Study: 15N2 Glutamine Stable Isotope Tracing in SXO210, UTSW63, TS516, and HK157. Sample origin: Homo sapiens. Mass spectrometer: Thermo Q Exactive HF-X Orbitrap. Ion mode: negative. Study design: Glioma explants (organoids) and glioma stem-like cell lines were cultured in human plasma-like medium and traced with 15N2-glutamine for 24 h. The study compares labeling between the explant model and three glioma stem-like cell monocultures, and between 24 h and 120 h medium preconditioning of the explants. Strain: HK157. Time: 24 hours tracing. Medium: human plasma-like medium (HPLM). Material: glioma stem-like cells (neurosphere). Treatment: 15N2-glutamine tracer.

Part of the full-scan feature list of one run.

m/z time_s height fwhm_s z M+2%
102.064 175 1.9e5 34 - -
146.000 175 1.8e5 152 - -
133.004 175 1.6e5 79 - -
168.984 175 1.2e5 8 - -
174.964 175 6.5e4 43 - -
241.218 175 6.0e4 82 - -
112.052 175 5.8e4 27 - -
212.874 175 5.1e4 85 - -
178.963 175 5.0e4 79 - -
355.045 175 4.8e4 49 - -
108.983 175 4.4e4 57 - -
202.907 175 4.2e4 37 - -
114.980 175 4.2e4 37 - -
269.249 175 4.2e4 35 - -
95.980 176 4.7e5 77 - -
108.902 176 9.6e4 100 - -
213.006 176 8.8e4 134 - -
198.965 176 7.0e4 9 - -
156.005 176 6.6e4 39 - -
246.891 176 5.1e4 42 - -
261.030 176 4.2e4 100 - -
157.006 176 4.0e4 33 - -
118.969 176 3.8e4 26 - -
152.939 177 1.3e5 84 - -
93.009 177 1.0e5 83 - -
109.942 177 6.0e4 42 - -
194.021 177 4.7e4 13 - -
292.917 177 4.6e4 25 - -
223.029 177 4.4e4 28 - -
250.906 177 3.5e4 8 - -
136.019 179 4.7e4 29 - -
94.976 179 4.2e4 133 - -
154.966 179 4.1e4 70 - -
332.174 179 3.9e4 8 - -
137.941 180 7.9e5 84 - -
72.993 180 7.0e5 19 - -
168.994 180 1.3e5 23 - -
156.955 180 1.1e5 49 - -
254.907 180 5.9e4 41 - -
136.994 180 4.4e4 40 - -
225.007 180 4.3e4 11 - -
209.011 180 3.7e4 11 - -
96.977 181 3.2e5 30 - -
174.955 181 1.4e5 75 - -
152.986 181 9.9e4 14 - -
135.031 181 9.8e4 47 - -
224.851 181 9.2e4 12 - -
96.985 181 8.6e4 79 - -
77.970 181 7.4e4 39 - -
155.947 181 5.7e4 63 - -
384.993 181 4.1e4 19 - -
167.010 181 4.0e4 21 - -
154.947 182 5.1e5 91 - -
149.994 182 2.3e5 70 - -
160.015 182 2.1e5 5 - -
94.925 182 1.3e5 129 - -
140.986 182 5.0e4 18 - -
164.984 182 4.9e4 36 - -
271.105 183 4.0e4 20 - -
162.982 183 3.8e4 43 - -
300.891 183 3.6e4 182 - -
87.047 184 4.6e4 9 - -
154.966 184 4.4e4 43 - -
135.916 184 3.7e4 51 - -
198.954 186 1.4e5 34 - -
120.035 186 1.3e5 72 - -
270.935 186 1.0e5 47 - -
184.026 186 9.6e4 92 - -
168.913 186 8.7e4 99 - -
150.989 186 6.4e4 30 - -
180.926 186 4.7e4 85 - -
145.051 186 4.3e4 81 - -
179.056 186 4.2e4 29 - -
165.007 186 4.1e4 9 - -
113.061 186 3.9e4 19 - -
120.977 186 3.7e4 34 - -
157.006 186 3.6e4 7 - -
138.988 187 2.5e5 93 - -
114.936 187 1.9e5 32 - -
94.998 187 1.8e5 14 - -
326.188 187 1.4e5 78 - -
224.849 187 9.7e4 6 - -
198.966 187 6.1e4 16 - -
185.058 187 5.4e4 78 - -
165.041 187 4.6e4 40 - -
236.096 188 9.2e4 57 - -
194.937 188 9.1e4 40 - -
185.998 188 8.2e4 28 - -
292.892 188 8.2e4 50 - -
254.875 188 5.0e4 69 - -
115.004 188 3.9e4 28 - -
192.005 188 3.9e4 11 - -
278.846 188 3.9e4 89 - -
179.024 188 3.9e4 40 - -
114.010 188 3.7e4 48 - -
223.031 189 6.0e4 32 - -
340.204 189 4.7e4 46 - -
139.938 190 1.1e5 74 - -
213.019 190 8.1e4 65 - -
204.971 190 5.1e4 84 - -
